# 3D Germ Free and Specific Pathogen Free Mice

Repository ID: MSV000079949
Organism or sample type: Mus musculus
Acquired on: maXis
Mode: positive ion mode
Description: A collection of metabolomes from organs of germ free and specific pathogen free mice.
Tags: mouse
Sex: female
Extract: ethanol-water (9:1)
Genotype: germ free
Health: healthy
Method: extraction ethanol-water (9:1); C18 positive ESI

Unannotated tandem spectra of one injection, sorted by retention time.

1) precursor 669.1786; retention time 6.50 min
    616.175;100
    617.182;32
    614.182;23
    618.182;23
    143.124;11
    557.153;11
    417.188;9
    353.274;9
    592.174;9
    519.147;8
    237.131;8
    526.150;8
    98.990;8
    601.023;8

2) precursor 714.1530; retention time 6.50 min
    616.174;100
    617.179;40
    521.169;13
    102.073;12
    567.309;12
    233.081;11
    604.044;11
    616.304;10
    459.523;10
    137.073;10
    141.058;10
    313.161;9
    435.061;9
    614.176;9

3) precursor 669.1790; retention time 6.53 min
    616.175;100
    617.176;38
    614.178;38
    618.184;19
    654.170;16
    557.166;15
    124.085;11
    353.177;11
    263.134;10
    357.238;10
    269.146;10
    548.143;10
    574.948;10
    617.835;10

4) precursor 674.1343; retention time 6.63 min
    616.176;100
    617.181;38
    656.165;15
    614.182;15
    618.180;12
    657.168;10
    521.145;9
    557.165;9
    639.174;7
    614.262;5
    193.116;5
    594.172;5
    452.189;4
    657.221;4

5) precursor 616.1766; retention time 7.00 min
    616.175;100
    557.163;32
    558.168;12
    614.184;9
    498.153;7
    543.145;4
    559.169;4
    555.168;4
    301.220;3
    322.272;3
    174.062;3
    614.266;3
    227.129;3
    193.086;2

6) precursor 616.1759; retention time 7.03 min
    616.178;100
    557.161;37
    558.162;18
    555.171;5
    319.224;5
    347.215;4
    559.182;4
    614.180;4
    596.257;3
    136.072;3
    177.112;3
    87.051;3
    301.175;3
    328.923;3

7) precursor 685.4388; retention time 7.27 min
    365.207;100
    365.138;44
    363.257;37
    367.223;31
    366.213;24
    363.252;20
    359.188;19
    89.073;18
    367.173;17
    283.255;16
    613.175;16
    210.115;15
    404.921;15
    81.075;14

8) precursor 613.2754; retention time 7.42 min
    335.127;100
    301.141;63
    336.127;24
    558.161;19
    557.165;16
    440.168;14
    333.206;14
    158.971;13
    335.245;13
    335.913;13
    337.274;13
    273.179;12
    557.232;12
    337.111;12

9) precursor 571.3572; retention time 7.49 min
    149.026;100
    301.138;83
    205.089;43
    302.145;23
    279.161;21
    293.210;16
    295.165;16
    150.027;16
    291.230;15
    291.195;14
    174.085;13
    310.093;12
    125.003;12
    297.238;12

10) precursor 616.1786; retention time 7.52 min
    616.175;100
    557.166;44
    301.140;27
    558.170;21
    336.217;17
    337.190;16
    335.214;13
    333.979;13
    300.794;12
    337.099;12
    555.176;11
    264.924;11
    336.260;10
    339.202;10

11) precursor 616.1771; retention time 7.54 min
    616.177;100
    557.161;57
    558.175;20
    336.265;15
    337.147;12
    102.074;11
    417.079;11
    499.160;10
    412.828;10
    125.023;10
    614.181;10
    415.080;10
    498.150;10
    558.280;10

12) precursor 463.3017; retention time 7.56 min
    463.305;100
    164.939;17
    222.136;17
    147.111;14
    331.257;14
    245.120;14
    411.210;14
    127.040;14
    331.109;13
    299.950;13
    311.191;13
    238.966;12
    458.906;12
    112.052;12

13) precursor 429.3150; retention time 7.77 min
    429.316;100
    324.323;24
    332.868;16
    84.089;16
    107.090;15
    315.215;14
    325.364;13
    82.947;13
    427.281;13
    343.852;13
    163.153;12
    274.844;12
    111.063;12
    339.238;12

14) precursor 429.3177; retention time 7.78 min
    429.319;100
    324.326;19
    116.006;18
    265.176;17
    325.323;16
    337.209;16
    427.203;16
    205.000;16
    217.195;16
    95.088;16
    395.078;16
    48.976;15
    166.094;15
    216.899;15

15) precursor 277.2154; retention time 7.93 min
    149.026;100
    179.083;24
    105.079;12
    214.113;11
    201.114;11
    129.094;11
    151.098;10
    208.929;10
    122.038;10
    157.111;10
    150.025;10
    159.124;9
    191.087;9
    183.109;9

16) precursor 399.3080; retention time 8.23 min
    399.307;100
    343.222;11
    147.120;10
    325.282;9
    121.107;9
    287.166;9
    303.181;9
    134.926;9
    141.074;9
    243.113;8
    296.294;8
    164.934;8
    221.869;8
    277.252;8

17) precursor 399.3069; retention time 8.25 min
    399.308;100
    285.249;10
    121.041;8
    149.094;8
    357.140;8
    301.170;8
    218.098;8
    96.099;8
    382.659;8
    215.193;8
    163.145;7
    257.180;7
    372.175;7
    225.108;7

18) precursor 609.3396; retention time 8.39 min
    609.337;100
    388.733;20
    351.255;19
    283.284;17
    175.067;17
    313.192;16
    169.971;16
    177.130;15
    301.142;15
    355.253;15
    185.069;14
    140.067;14
    327.169;14
    229.059;14

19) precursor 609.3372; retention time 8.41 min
    609.336;100
    164.933;19
    333.242;17
    113.068;16
    305.243;15
    140.075;14
    343.217;14
    155.070;13
    359.209;13
    124.042;13
    175.059;12
    283.264;11
    351.192;11
    398.823;11

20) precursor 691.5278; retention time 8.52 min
    691.525;100
    363.286;81
    361.272;37
    362.278;33
    363.250;29
    313.275;25
    239.240;19
    361.146;19
    365.134;17
    388.194;17
    245.014;16
    181.084;16
    164.928;16
    359.218;16

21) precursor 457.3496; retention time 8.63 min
    457.350;100
    189.044;21
    184.076;20
    164.933;19
    187.149;19
    313.281;17
    172.111;16
    455.238;16
    155.075;15
    92.928;15
    193.014;15
    347.307;14
    153.018;14
    273.183;13

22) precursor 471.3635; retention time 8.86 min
    471.360;100
    143.115;17
    143.053;10
    431.186;10
    363.347;10
    217.075;9
    389.346;9
    228.119;9
    243.107;9
    266.713;9
    252.245;9
    307.109;9
    411.351;9
    127.112;8

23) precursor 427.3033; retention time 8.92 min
    427.306;100
    324.331;45
    142.946;36
    251.024;25
    133.104;25
    164.931;23
    227.201;21
    133.970;21
    236.126;20
    425.484;20
    97.068;19
    109.105;19
    211.064;19
    295.229;19

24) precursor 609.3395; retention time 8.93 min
    609.344;100
    335.256;15
    333.270;14
    356.068;13
    355.064;13
    305.005;12
    165.081;12
    163.098;12
    298.895;11
    102.068;11
    313.281;11
    451.264;10
    284.327;10
    305.992;10

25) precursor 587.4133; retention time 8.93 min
    587.412;100
    164.933;17
    263.164;17
    319.262;16
    192.148;12
    301.146;11
    321.236;11
    283.259;11
    121.068;11
    279.162;10
    293.105;10
    530.441;10
    189.006;10
    286.836;10

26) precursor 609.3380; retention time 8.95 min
    609.340;100
    161.098;12
    184.891;11
    364.219;10
    181.084;10
    232.126;10
    333.270;10
    184.070;9
    345.229;9
    551.332;9
    188.004;9
    431.116;9
    475.806;9
    236.135;9

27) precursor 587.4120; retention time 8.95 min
    587.409;100
    140.071;29
    121.070;21
    227.099;14
    260.863;13
    319.156;13
    218.968;13
    313.235;13
    402.238;12
    142.950;12
    164.948;12
    165.109;12
    249.182;12
    207.109;12

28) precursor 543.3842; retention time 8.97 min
    543.389;100
    260.154;19
    241.118;15
    126.982;14
    371.045;14
    141.169;14
    257.187;13
    135.123;13
    489.338;13
    265.107;12
    268.993;12
    321.247;12
    352.181;12
    324.222;11

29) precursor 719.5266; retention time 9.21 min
    719.529;100
    168.116;27
    184.072;24
    217.081;23
    391.152;22
    349.136;21
    299.049;20
    609.352;20
    379.242;20
    158.122;20
    689.320;20
    271.267;19
    383.025;19
    453.043;19

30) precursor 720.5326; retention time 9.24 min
    720.532;100
    627.697;38
    326.911;36
    365.144;35
    224.018;35
    433.335;34
    237.147;33
    232.126;33
    343.211;33
    587.297;33
    117.057;32
    164.932;31
    196.103;31
    270.302;31

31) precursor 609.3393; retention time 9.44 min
    609.338;100
    162.916;13
    221.195;12
    232.917;12
    329.237;12
    367.036;12
    607.190;12
    109.076;12
    162.104;11
    348.304;11
    164.930;11
    305.241;11
    418.798;11
    607.484;11

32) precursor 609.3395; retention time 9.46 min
    609.342;100
    283.264;18
    607.355;13
    331.065;13
    304.908;12
    168.108;12
    262.935;12
    473.165;12
    282.326;12
    550.263;12
    213.111;11
    158.968;11
    393.259;11
    132.999;11

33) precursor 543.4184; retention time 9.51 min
    543.417;100
    97.103;11
    97.123;10
    263.199;10
    209.079;9
    283.268;9
    392.171;9
    175.123;9
    509.433;9
    451.378;9
    295.126;9
    173.035;8
    83.088;8
    130.158;8

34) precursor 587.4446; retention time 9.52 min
    587.449;100
    95.067;14
    585.371;13
    373.312;13
    171.142;13
    191.105;11
    264.271;11
    286.119;10
    420.341;10
    384.334;10
    295.146;9
    455.297;9
    541.432;9
    225.093;9

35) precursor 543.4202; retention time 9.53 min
    543.416;100
    79.060;12
    527.382;11
    185.080;10
    241.099;10
    334.190;10
    377.250;9
    184.893;9
    193.862;9
    153.096;9
    164.933;9
    469.319;9
    181.051;8
    306.210;8

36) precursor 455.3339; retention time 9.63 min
    455.338;100
    95.090;20
    352.326;15
    433.401;14
    101.068;12
    230.095;12
    119.094;11
    163.115;11
    109.134;11
    339.150;11
    168.052;11
    130.159;11
    287.236;11
    223.207;10

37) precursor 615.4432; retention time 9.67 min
    615.444;100
    311.290;11
    223.102;10
    417.330;9
    245.188;8
    174.072;8
    312.355;8
    372.110;8
    455.173;8
    335.120;7
    343.222;7
    123.042;7
    279.184;7
    381.796;7

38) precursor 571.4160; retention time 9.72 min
    571.415;100
    189.025;11
    311.124;11
    569.321;10
    569.869;10
    170.968;9
    191.039;9
    355.167;9
    277.175;9
    323.023;9
    197.081;9
    315.194;9
    222.136;8
    315.232;8

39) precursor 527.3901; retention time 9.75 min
    527.391;100
    97.107;13
    525.414;13
    177.099;12
    147.084;11
    255.106;10
    270.276;10
    263.160;10
    132.106;10
    97.070;9
    187.000;9
    469.367;9
    297.130;9
    385.226;9

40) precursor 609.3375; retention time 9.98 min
    609.337;100
    124.091;22
    329.211;20
    143.022;16
    606.449;15
    411.237;15
    264.173;14
    354.351;14
    355.073;14
    179.112;13
    235.130;13
    121.065;13
    207.143;13
    393.183;13

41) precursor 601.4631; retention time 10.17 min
    601.461;100
    293.185;20
    91.058;17
    451.385;16
    599.537;16
    129.035;15
    409.244;14
    530.444;14
    391.237;14
    277.211;14
    441.144;14
    190.125;13
    197.080;13
    241.065;13

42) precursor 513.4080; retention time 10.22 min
    513.410;100
    206.089;11
    124.127;11
    90.980;11
    173.056;11
    181.083;10
    285.138;10
    121.105;9
    143.019;9
    299.196;9
    375.323;9
    457.416;8
    131.048;8
    165.091;8

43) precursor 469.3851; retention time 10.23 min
    469.385;100
    467.344;11
    100.093;11
    251.131;10
    147.045;10
    270.962;9
    308.346;9
    144.096;8
    200.086;8
    216.194;8
    303.084;8
    96.093;8
    116.057;7
    195.060;7

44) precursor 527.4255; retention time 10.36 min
    527.424;100
    282.311;16
    469.346;15
    283.262;13
    525.203;13
    430.472;12
    525.384;12
    97.105;11
    107.974;11
    301.149;11
    183.087;10
    255.294;10
    525.416;10
    135.005;10

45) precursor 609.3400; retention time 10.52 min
    609.339;100
    282.316;48
    376.294;18
    291.127;18
    461.516;18
    201.128;17
    389.037;17
    123.082;17
    153.052;17
    275.158;17
    441.170;17
    147.101;16
    207.103;16
    263.273;16

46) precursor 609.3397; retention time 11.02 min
    609.342;100
    282.318;22
    521.590;17
    219.139;15
    282.349;14
    520.567;14
    413.272;12
    109.088;12
    235.149;12
    353.189;12
    280.162;11
    494.560;11
    373.089;11
    504.778;11

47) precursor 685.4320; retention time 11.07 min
    685.435;100
    381.171;13
    354.047;12
    618.471;12
    647.430;12
    459.432;12
    356.990;12
    553.334;12
    200.956;12
    321.168;12
    664.470;12
    265.117;11
    151.074;11
    369.182;11

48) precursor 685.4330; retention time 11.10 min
    685.431;100
    389.137;20
    515.344;18
    656.200;16
    249.037;15
    124.051;13
    429.078;13
    434.924;13
    299.165;12
    290.083;12
    311.299;12
    335.317;12
    664.480;12
    191.025;12

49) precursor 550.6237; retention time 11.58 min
    550.627;100
    254.283;47
    135.003;43
    520.571;36
    282.313;35
    464.512;35
    226.253;29
    387.200;27
    184.778;25
    392.081;25
    299.348;23
    283.330;23
    482.527;22
    268.319;22

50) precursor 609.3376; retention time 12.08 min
    609.339;100
    282.316;35
    137.059;15
    475.168;14
    208.169;14
    335.146;14
    207.100;13
    345.125;12
    172.017;12
    348.293;12
    565.625;12
    209.047;12
    606.337;12
    606.378;12

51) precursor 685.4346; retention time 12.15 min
    685.430;100
    474.449;14
    103.015;14
    109.100;13
    547.435;13
    527.523;12
    407.204;12
    377.173;12
    523.272;12
    263.179;12
    337.220;12
    163.074;11
    181.078;11
    283.268;11

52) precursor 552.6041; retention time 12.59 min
    550.629;100
    254.283;36
    316.193;18
    177.114;17
    175.041;15
    464.531;15
    324.357;15
    113.074;14
    550.499;14
    255.282;14
    164.935;14
    183.065;13
    226.248;13
    309.198;13

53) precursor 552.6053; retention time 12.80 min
    550.626;100
    226.258;34
    282.314;26
    550.696;25
    283.320;22
    151.157;17
    296.327;16
    520.576;16
    233.113;16
    123.046;15
    464.513;15
    193.008;14
    286.317;14
    504.501;14

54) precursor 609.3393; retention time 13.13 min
    609.340;100
    355.073;22
    299.060;18
    282.318;18
    356.075;16
    283.326;14
    259.101;13
    199.096;12
    274.924;12
    320.191;12
    133.090;12
    141.056;12
    333.236;11
    510.575;11

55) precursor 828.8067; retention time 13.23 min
    184.077;100
    689.646;26
    226.951;23
    690.629;22
    216.970;18
    240.131;18
    158.966;17
    144.079;17
    140.070;17
    429.841;17
    296.853;17
    315.190;17
    577.898;17
    256.970;16

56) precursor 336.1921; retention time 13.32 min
    213.116;100
    336.194;33
    254.144;29
    214.111;27
    107.064;27
    214.100;23
    295.168;23
    237.115;21
    296.148;19
    172.088;19
    124.096;18
    192.931;18
    230.889;17
    148.090;16

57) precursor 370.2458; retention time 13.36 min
    124.091;100
    268.266;20
    189.120;12
    230.139;11
    310.847;10
    187.106;8
    272.155;8
    148.089;8
    219.127;8
    313.176;8
    321.860;8
    66.005;8
    164.933;8
    154.141;8
